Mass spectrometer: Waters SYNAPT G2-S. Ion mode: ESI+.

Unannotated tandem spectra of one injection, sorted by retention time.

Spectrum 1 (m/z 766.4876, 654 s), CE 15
peak_mz, Intensity
766.493, 100
761.305, 16
757.044, 22
756.079, 18
755.300, 20
752.617, 20
752.275, 25
749.877, 21
741.949, 17
741.256, 17
741.062, 19
732.899, 16
710.034, 23
631.386, 18
615.783, 16
475.790, 16
199.099, 18
89.061, 21

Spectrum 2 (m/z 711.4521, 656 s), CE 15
peak_mz, Intensity
711.451, 100
705.165, 27
702.105, 19
699.758, 22
690.572, 31
690.494, 19
684.620, 19
678.695, 17
674.144, 17
666.785, 17
663.073, 19
657.901, 17
645.546, 17
633.567, 17
613.276, 23
508.926, 20
490.105, 22
213.112, 17

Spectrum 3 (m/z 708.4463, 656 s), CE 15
peak_mz, Intensity
699.608, 68
697.246, 60
691.029, 90
687.767, 66
687.686, 54
684.925, 52
679.916, 74
676.100, 51
670.074, 71
668.436, 50
667.757, 100
662.863, 56
611.630, 63
591.601, 60
528.653, 54
487.839, 51
439.776, 76
373.220, 64

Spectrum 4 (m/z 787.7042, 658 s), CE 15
peak_mz, Intensity
787.706, 100
785.499, 39
780.990, 50
774.085, 38
759.527, 35
754.504, 32
753.879, 34
753.276, 58
749.691, 32
748.291, 42
738.344, 32
724.443, 28
716.690, 36
712.271, 28
697.118, 28
649.141, 39
563.018, 30
184.074, 43

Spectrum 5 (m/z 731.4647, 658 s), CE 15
peak_mz, Intensity
731.457, 100
723.788, 33
721.580, 36
719.781, 35
718.033, 31
717.870, 41
714.448, 27
703.114, 28
702.099, 28
695.429, 25
694.304, 26
691.438, 26
665.420, 28
586.787, 25
522.821, 34
490.063, 26
482.550, 24
456.289, 32

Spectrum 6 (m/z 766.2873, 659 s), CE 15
peak_mz, Intensity
766.292, 64
764.689, 67
755.477, 100
753.471, 66
753.299, 48
753.057, 48
752.861, 95
748.727, 94
742.461, 58
740.792, 72
739.142, 62
726.124, 96
715.034, 57
708.948, 57
654.428, 49
647.014, 65
640.402, 49
227.129, 68

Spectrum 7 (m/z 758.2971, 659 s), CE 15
peak_mz, Intensity
758.305, 15
751.851, 4
746.881, 4
744.658, 5
744.468, 6
737.475, 4
726.852, 5
726.452, 5
723.463, 4
723.445, 4
680.434, 4
671.234, 4
664.901, 5
651.217, 4
642.392, 5
184.073, 100
125.000, 6
86.098, 6

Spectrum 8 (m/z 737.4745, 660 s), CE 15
peak_mz, Intensity
737.472, 40
732.952, 46
727.820, 48
727.200, 44
726.628, 40
724.062, 100
723.643, 55
721.260, 43
719.705, 40
712.283, 43
709.536, 44
690.450, 39
666.125, 67
624.075, 40
599.608, 41
537.366, 38
341.212, 80
89.061, 62

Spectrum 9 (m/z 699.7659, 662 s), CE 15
peak_mz, Intensity
699.775, 100
696.919, 19
689.924, 31
687.595, 34
685.631, 20
682.435, 19
678.900, 21
675.584, 22
674.925, 27
670.264, 20
668.681, 24
655.245, 20
548.495, 19
545.678, 19
504.311, 19
503.983, 29
499.356, 18
445.273, 21

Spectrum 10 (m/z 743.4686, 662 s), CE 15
peak_mz, Intensity
743.457, 100
736.454, 17
733.455, 16
732.063, 14
731.465, 18
731.281, 15
729.870, 15
729.669, 15
711.930, 15
709.044, 13
674.675, 13
628.797, 13
628.225, 17
592.040, 15
560.343, 14
504.062, 13
401.922, 14
380.727, 17

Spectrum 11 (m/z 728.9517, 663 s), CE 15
peak_mz, Intensity
728.943, 70
722.140, 70
720.300, 65
718.343, 63
717.651, 65
717.607, 68
716.453, 70
709.807, 64
706.442, 71
705.435, 74
700.244, 64
699.443, 73
691.182, 100
687.864, 75
687.417, 63
557.349, 88
441.937, 79
164.111, 63

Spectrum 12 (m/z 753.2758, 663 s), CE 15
peak_mz, Intensity
753.271, 100
750.164, 24
747.958, 21
743.873, 24
741.274, 49
740.864, 50
738.469, 23
733.295, 20
731.611, 17
726.452, 25
723.952, 43
723.680, 18
723.273, 18
718.295, 38
707.275, 20
632.381, 23
542.917, 17
484.801, 28

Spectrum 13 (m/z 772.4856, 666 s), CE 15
peak_mz, Intensity
772.478, 100
767.486, 18
766.966, 17
765.032, 22
762.992, 15
762.226, 16
761.049, 23
760.972, 25
747.995, 22
747.675, 17
745.639, 20
743.968, 16
743.134, 16
742.187, 21
740.117, 17
738.622, 18
735.670, 15
567.906, 24

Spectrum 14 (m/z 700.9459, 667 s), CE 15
peak_mz, Intensity
695.090, 33
692.600, 52
692.413, 34
691.946, 34
691.933, 42
689.756, 100
689.137, 34
653.892, 32
653.262, 33
648.897, 42
625.879, 33
613.567, 42
606.645, 36
601.087, 35
544.341, 34
518.985, 37
502.331, 32
387.233, 33

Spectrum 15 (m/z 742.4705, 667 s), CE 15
peak_mz, Intensity
742.472, 81
737.478, 55
734.519, 100
731.444, 62
724.950, 64
720.848, 57
711.940, 57
706.759, 47
694.676, 73
689.451, 48
679.669, 76
677.248, 63
632.393, 56
561.369, 64
552.520, 50
545.587, 90
474.301, 53
431.939, 49

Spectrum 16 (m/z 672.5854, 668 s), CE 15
peak_mz, Intensity
670.589, 60
665.274, 93
663.432, 72
662.911, 81
662.730, 62
660.230, 82
659.404, 100
655.706, 90
650.687, 95
645.577, 63
642.000, 65
638.999, 58
632.574, 52
602.529, 53
552.358, 62
550.342, 56
546.418, 52
438.773, 90

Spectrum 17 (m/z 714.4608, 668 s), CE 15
peak_mz, Intensity
714.457, 100
711.322, 26
706.777, 32
705.921, 26
703.245, 36
702.656, 29
700.955, 23
698.213, 37
690.091, 24
689.025, 21
686.942, 24
677.429, 20
633.596, 21
615.780, 21
546.570, 23
526.758, 23
494.904, 20
89.061, 32

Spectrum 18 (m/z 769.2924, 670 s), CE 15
peak_mz, Intensity
767.676, 55
767.644, 45
767.499, 34
765.074, 30
763.712, 100
762.198, 32
760.651, 41
756.859, 40
755.868, 35
743.904, 31
743.676, 33
734.596, 32
723.217, 33
721.468, 30
713.619, 38
713.598, 38
709.938, 38
605.550, 37

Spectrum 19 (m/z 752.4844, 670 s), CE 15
peak_mz, Intensity
752.481, 100
744.728, 11
743.289, 10
735.871, 10
734.230, 14
730.734, 10
729.831, 17
728.608, 10
726.853, 14
723.946, 16
694.612, 11
672.915, 16
633.799, 13
621.508, 10
573.354, 10
547.887, 12
505.314, 13
89.061, 19

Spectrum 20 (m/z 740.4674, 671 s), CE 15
peak_mz, Intensity
740.463, 100
738.952, 53
732.633, 47
731.301, 88
731.290, 47
727.972, 44
724.303, 46
723.436, 46
723.061, 68
718.959, 42
709.449, 41
642.902, 49
606.125, 48
553.374, 41
520.051, 51
501.059, 43
485.297, 44
89.060, 49

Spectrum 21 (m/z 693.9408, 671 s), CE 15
peak_mz, Intensity
686.552, 62
684.175, 58
679.630, 74
676.840, 60
671.223, 65
664.659, 100
663.769, 78
657.248, 59
632.057, 65
617.140, 68
545.826, 65
528.557, 69
504.302, 60
498.313, 58
474.297, 76
452.469, 56
350.219, 58
230.818, 65

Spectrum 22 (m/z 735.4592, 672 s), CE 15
peak_mz, Intensity
735.458, 100
726.770, 19
726.646, 26
726.460, 29
726.116, 21
725.948, 23
725.753, 31
723.466, 69
723.250, 26
720.846, 21
712.233, 38
709.122, 22
704.121, 20
703.683, 21
676.891, 19
587.448, 19
573.957, 21
447.269, 21

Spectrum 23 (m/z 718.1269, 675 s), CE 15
peak_mz, Intensity
709.272, 100
707.108, 83
706.445, 84
705.450, 58
703.241, 63
701.268, 70
693.943, 73
691.425, 80
687.930, 79
600.022, 89
599.888, 81
548.328, 75
536.664, 58
460.287, 67
448.795, 62
431.259, 62
423.762, 62
89.061, 66

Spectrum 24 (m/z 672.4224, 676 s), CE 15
peak_mz, Intensity
672.417, 100
666.125, 37
662.749, 43
662.425, 39
662.009, 36
654.523, 37
639.901, 36
638.202, 30
635.994, 46
633.789, 56
631.709, 36
621.392, 32
598.003, 34
583.691, 31
537.998, 31
515.551, 50
475.291, 33
422.250, 42

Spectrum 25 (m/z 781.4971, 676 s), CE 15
peak_mz, Intensity
781.505, 38
781.488, 100
774.341, 39
770.186, 61
769.492, 38
767.472, 49
766.597, 54
765.977, 55
750.993, 40
750.473, 47
721.478, 34
720.869, 60
716.691, 60
702.807, 43
640.067, 38
597.490, 50
576.499, 42
350.215, 44

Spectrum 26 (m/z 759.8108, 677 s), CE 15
peak_mz, Intensity
747.058, 25
741.479, 27
734.127, 25
731.766, 21
728.608, 28
726.242, 36
714.122, 30
709.851, 20
705.644, 20
703.909, 35
641.382, 22
636.401, 20
582.029, 22
576.179, 27
474.001, 32
184.076, 100
184.071, 79
86.096, 24

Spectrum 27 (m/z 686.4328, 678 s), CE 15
peak_mz, Intensity
681.582, 63
677.246, 55
673.263, 88
672.669, 66
668.174, 54
656.215, 95
635.785, 59
629.097, 66
618.628, 53
611.555, 63
610.720, 55
596.029, 100
594.371, 58
538.041, 96
523.652, 59
508.997, 68
496.564, 68
417.241, 74

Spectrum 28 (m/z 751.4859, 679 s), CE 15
peak_mz, Intensity
751.490, 45
749.883, 40
749.862, 100
749.492, 37
748.070, 51
742.812, 46
739.284, 43
738.457, 31
728.462, 42
721.324, 52
717.093, 53
711.449, 34
696.282, 33
689.457, 36
667.420, 32
570.942, 34
504.804, 31
447.252, 33

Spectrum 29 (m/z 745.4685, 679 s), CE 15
peak_mz, Intensity
745.473, 100
722.328, 42
718.623, 36
717.596, 30
714.447, 37
714.271, 34
711.655, 34
711.456, 44
708.779, 36
707.658, 31
706.928, 33
693.585, 27
688.449, 39
687.594, 36
682.725, 33
677.635, 28
659.413, 31
597.263, 41

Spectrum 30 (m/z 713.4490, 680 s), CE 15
peak_mz, Intensity
713.446, 62
711.942, 100
711.601, 62
700.237, 41
695.341, 42
693.647, 44
687.928, 85
685.081, 38
618.143, 42
580.367, 60
549.092, 46
526.091, 40
509.242, 38
490.809, 46
475.950, 40
455.960, 69
442.981, 38
416.507, 44

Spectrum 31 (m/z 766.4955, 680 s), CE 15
peak_mz, Intensity
763.711, 56
757.745, 49
753.281, 53
753.056, 42
752.270, 100
746.140, 64
741.259, 45
736.075, 51
735.961, 71
732.076, 55
722.263, 50
711.438, 92
704.123, 67
685.693, 59
683.159, 48
566.525, 52
542.727, 50
493.660, 42

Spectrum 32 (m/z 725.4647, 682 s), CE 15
peak_mz, Intensity
725.462, 67
720.314, 45
715.817, 40
713.773, 75
713.308, 100
702.134, 55
701.769, 48
701.227, 50
697.624, 51
696.709, 47
694.430, 58
690.042, 48
688.816, 41
622.805, 52
544.351, 43
455.938, 42
455.488, 96
139.911, 56

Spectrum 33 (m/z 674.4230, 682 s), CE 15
peak_mz, Intensity
674.419, 100
665.074, 29
659.996, 62
658.313, 35
657.402, 46
657.251, 42
653.114, 48
653.070, 36
647.888, 53
641.597, 56
620.975, 31
606.875, 30
523.980, 42
490.795, 33
466.120, 45
450.282, 30
395.251, 26
353.703, 26

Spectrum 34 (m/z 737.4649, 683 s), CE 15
peak_mz, Intensity
735.054, 79
728.367, 91
727.692, 86
723.455, 81
719.955, 71
713.945, 65
711.269, 86
709.778, 100
703.453, 64
656.451, 72
650.394, 92
614.976, 70
603.031, 67
601.874, 84
519.831, 66
518.822, 89
452.779, 69
387.232, 85

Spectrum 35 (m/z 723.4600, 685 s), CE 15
peak_mz, Intensity
723.471, 30
723.457, 100
721.952, 16
721.932, 11
712.015, 16
711.557, 26
711.277, 13
706.126, 13
702.316, 13
694.858, 17
693.924, 11
689.040, 13
650.157, 14
629.789, 12
607.077, 35
522.585, 14
519.306, 13
271.700, 15

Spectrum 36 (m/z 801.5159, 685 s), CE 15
peak_mz, Intensity
801.510, 45
799.981, 71
790.699, 47
790.296, 56
789.668, 80
785.241, 56
776.599, 53
763.806, 50
762.346, 99
745.466, 45
732.810, 86
704.417, 100
638.911, 82
614.816, 88
596.446, 67
566.828, 53
511.701, 47
486.503, 44

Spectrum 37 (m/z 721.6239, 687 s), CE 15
peak_mz, Intensity
721.623, 100
718.099, 31
716.735, 33
711.784, 34
711.578, 40
711.439, 47
702.468, 36
700.100, 34
698.286, 31
688.142, 36
674.820, 45
639.638, 30
610.060, 32
591.356, 30
545.937, 38
532.343, 30
532.332, 32
527.328, 38

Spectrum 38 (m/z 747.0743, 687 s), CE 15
peak_mz, Intensity
747.077, 100
745.222, 48
743.054, 42
738.479, 55
738.130, 44
736.742, 44
735.871, 45
735.799, 47
735.651, 56
735.071, 65
731.200, 51
719.312, 44
673.384, 44
668.681, 45
628.422, 47
622.063, 52
597.856, 44
570.088, 42

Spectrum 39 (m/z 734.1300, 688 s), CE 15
peak_mz, Intensity
734.130, 65
726.016, 98
724.779, 53
723.785, 51
720.443, 51
718.057, 59
712.432, 60
709.422, 50
706.615, 50
696.843, 56
690.997, 50
665.882, 57
649.418, 54
645.907, 51
634.723, 100
624.189, 80
614.376, 51
538.660, 65

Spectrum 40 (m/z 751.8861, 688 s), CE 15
peak_mz, Intensity
742.139, 44
730.740, 49
725.796, 47
717.657, 40
714.461, 42
709.459, 38
686.228, 61
684.256, 82
674.822, 43
665.225, 100
636.062, 53
628.632, 38
626.390, 34
621.127, 53
613.780, 36
604.349, 41
571.958, 39
550.834, 45

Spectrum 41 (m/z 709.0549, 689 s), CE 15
peak_mz, Intensity
709.050, 59
705.434, 56
700.250, 63
699.428, 63
697.034, 67
696.789, 74
695.944, 68
694.434, 73
693.948, 74
688.626, 74
665.677, 95
665.409, 55
665.084, 59
638.615, 90
596.656, 67
595.687, 100
583.955, 59
388.243, 59

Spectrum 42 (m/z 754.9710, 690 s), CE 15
peak_mz, Intensity
749.767, 29
749.224, 49
745.640, 28
745.474, 52
743.043, 36
742.052, 48
741.256, 38
739.580, 40
736.754, 33
723.025, 31
710.104, 31
708.948, 36
693.445, 29
637.066, 28
490.298, 36
399.230, 33
193.133, 48
184.074, 100

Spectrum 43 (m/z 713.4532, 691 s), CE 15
peak_mz, Intensity
709.772, 55
704.604, 47
702.422, 99
702.106, 55
697.245, 54
696.932, 79
696.644, 54
695.952, 65
685.827, 55
675.243, 56
646.401, 100
634.798, 49
615.984, 52
611.438, 47
538.997, 59
500.300, 47
464.965, 53
404.233, 51

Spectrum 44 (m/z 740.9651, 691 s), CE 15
peak_mz, Intensity
729.666, 64
728.633, 92
726.874, 97
724.225, 68
720.442, 52
707.579, 57
706.442, 92
704.611, 100
699.752, 51
698.686, 75
682.631, 51
667.026, 76
662.067, 57
550.509, 83
533.527, 50
503.303, 70
431.260, 60
336.801, 65

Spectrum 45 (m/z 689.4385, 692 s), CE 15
peak_mz, Intensity
689.440, 100
687.915, 32
687.751, 29
679.424, 55
678.075, 49
674.435, 28
665.399, 24
650.331, 26
613.026, 28
606.716, 24
600.447, 34
582.032, 27
552.929, 46
535.636, 27
480.489, 26
404.248, 25
272.918, 27
89.061, 28

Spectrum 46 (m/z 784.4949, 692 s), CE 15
peak_mz, Intensity
784.501, 91
776.477, 41
773.295, 45
770.745, 37
770.287, 43
750.406, 40
747.781, 50
738.779, 100
738.667, 52
735.694, 36
731.889, 37
730.944, 44
566.732, 37
482.290, 38
450.516, 35
440.879, 38
381.724, 73
184.076, 94

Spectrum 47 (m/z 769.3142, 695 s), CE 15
peak_mz, Intensity
767.806, 76
767.721, 60
764.906, 67
763.132, 57
758.145, 67
756.291, 71
756.078, 45
752.120, 48
747.955, 75
747.833, 43
746.019, 71
738.286, 86
717.552, 45
632.409, 50
627.064, 60
621.773, 43
529.661, 100
339.950, 50

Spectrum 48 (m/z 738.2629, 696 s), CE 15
peak_mz, Intensity
738.259, 78
736.613, 58
733.218, 54
731.950, 92
730.307, 95
726.665, 63
723.872, 57
723.474, 55
723.267, 69
719.834, 95
712.823, 68
701.826, 72
694.055, 60
680.190, 100
623.525, 62
539.657, 52
511.307, 74
470.698, 54

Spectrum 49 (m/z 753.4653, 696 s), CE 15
peak_mz, Intensity
753.458, 100
745.842, 66
745.807, 43
744.072, 64
742.307, 47
741.479, 52
741.164, 65
740.968, 49
739.855, 71
738.744, 58
728.470, 48
727.952, 43
726.457, 68
718.270, 47
700.445, 43
607.712, 48
582.103, 47
437.282, 43

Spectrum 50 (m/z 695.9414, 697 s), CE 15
peak_mz, Intensity
689.776, 82
688.030, 58
684.601, 93
682.841, 56
656.097, 45
641.722, 47
639.391, 49
638.383, 46
635.409, 50
611.377, 52
583.689, 48
569.749, 70
523.662, 47
518.341, 44
514.980, 62
488.812, 57
472.270, 62
439.511, 100

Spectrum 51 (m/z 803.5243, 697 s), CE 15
peak_mz, Intensity
793.521, 54
792.808, 65
792.165, 48
789.221, 67
780.592, 64
776.995, 48
771.715, 46
767.478, 56
753.670, 46
751.218, 50
750.481, 87
748.123, 69
744.615, 100
724.944, 46
670.416, 49
538.940, 48
506.312, 50
184.074, 46

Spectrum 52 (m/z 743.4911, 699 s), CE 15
peak_mz, Intensity
743.482, 86
725.645, 61
725.283, 69
718.577, 69
718.174, 100
712.086, 53
709.600, 52
708.096, 55
703.889, 56
692.395, 72
688.179, 50
683.641, 57
670.609, 53
669.826, 50
503.601, 61
493.055, 50
468.299, 47
420.747, 55

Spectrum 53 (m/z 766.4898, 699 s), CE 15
peak_mz, Intensity
766.494, 55
759.189, 51
755.969, 100
755.885, 73
755.632, 98
753.062, 99
731.855, 86
686.221, 59
685.745, 50
679.174, 72
628.885, 60
621.569, 57
612.376, 72
597.045, 63
545.340, 54
529.322, 50
431.969, 52
409.233, 49

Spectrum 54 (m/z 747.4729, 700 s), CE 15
peak_mz, Intensity
747.464, 100
740.885, 37
735.073, 90
733.723, 45
728.787, 63
721.452, 44
719.129, 65
714.612, 60
711.882, 60
708.650, 40
700.028, 42
661.083, 41
649.441, 41
598.992, 38
477.064, 45
464.533, 77
369.892, 37
341.229, 48

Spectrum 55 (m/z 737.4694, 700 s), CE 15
peak_mz, Intensity
737.477, 100
735.583, 54
726.449, 64
726.060, 91
724.428, 54
717.203, 50
716.273, 81
713.190, 58
713.094, 77
709.602, 83
705.914, 83
703.063, 75
644.852, 73
609.032, 83
604.377, 74
498.372, 50
492.811, 54
433.766, 56

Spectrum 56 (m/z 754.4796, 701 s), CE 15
peak_mz, Intensity
749.469, 64
745.645, 69
745.201, 49
738.725, 83
733.951, 52
732.349, 88
725.556, 55
713.788, 77
691.279, 51
680.083, 57
671.780, 70
646.585, 100
606.775, 51
577.364, 52
567.354, 51
540.334, 70
540.188, 53
434.888, 71

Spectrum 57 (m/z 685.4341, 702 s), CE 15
peak_mz, Intensity
685.430, 100
675.715, 8
675.424, 8
674.596, 15
656.257, 10
655.734, 7
655.410, 10
623.373, 12
582.970, 8
564.628, 11
564.338, 8
550.033, 7
475.289, 7
431.265, 8
407.485, 8
402.490, 10
235.076, 8
221.083, 8

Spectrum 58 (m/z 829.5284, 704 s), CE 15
peak_mz, Intensity
829.524, 100
826.681, 4
824.964, 4
823.413, 5
818.688, 5
817.330, 5
799.327, 4
781.883, 4
779.490, 4
779.238, 6
732.669, 6
715.130, 4
575.303, 6
544.334, 7
478.793, 4
424.931, 4
349.108, 4
331.100, 18

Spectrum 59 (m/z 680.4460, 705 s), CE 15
peak_mz, Intensity
678.445, 52
676.951, 43
645.418, 51
641.739, 47
628.553, 55
621.450, 55
611.371, 64
577.368, 39
576.604, 93
519.988, 51
516.513, 77
504.974, 100
481.302, 41
424.247, 41
420.268, 82
315.178, 50
158.095, 58
147.101, 39

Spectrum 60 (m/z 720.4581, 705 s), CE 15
peak_mz, Intensity
715.783, 55
711.460, 54
707.800, 60
692.314, 57
686.102, 63
686.033, 100
682.626, 79
674.231, 79
669.672, 52
613.711, 68
581.854, 61
544.723, 61
539.360, 66
514.798, 57
508.813, 52
504.572, 70
457.277, 55
398.242, 64
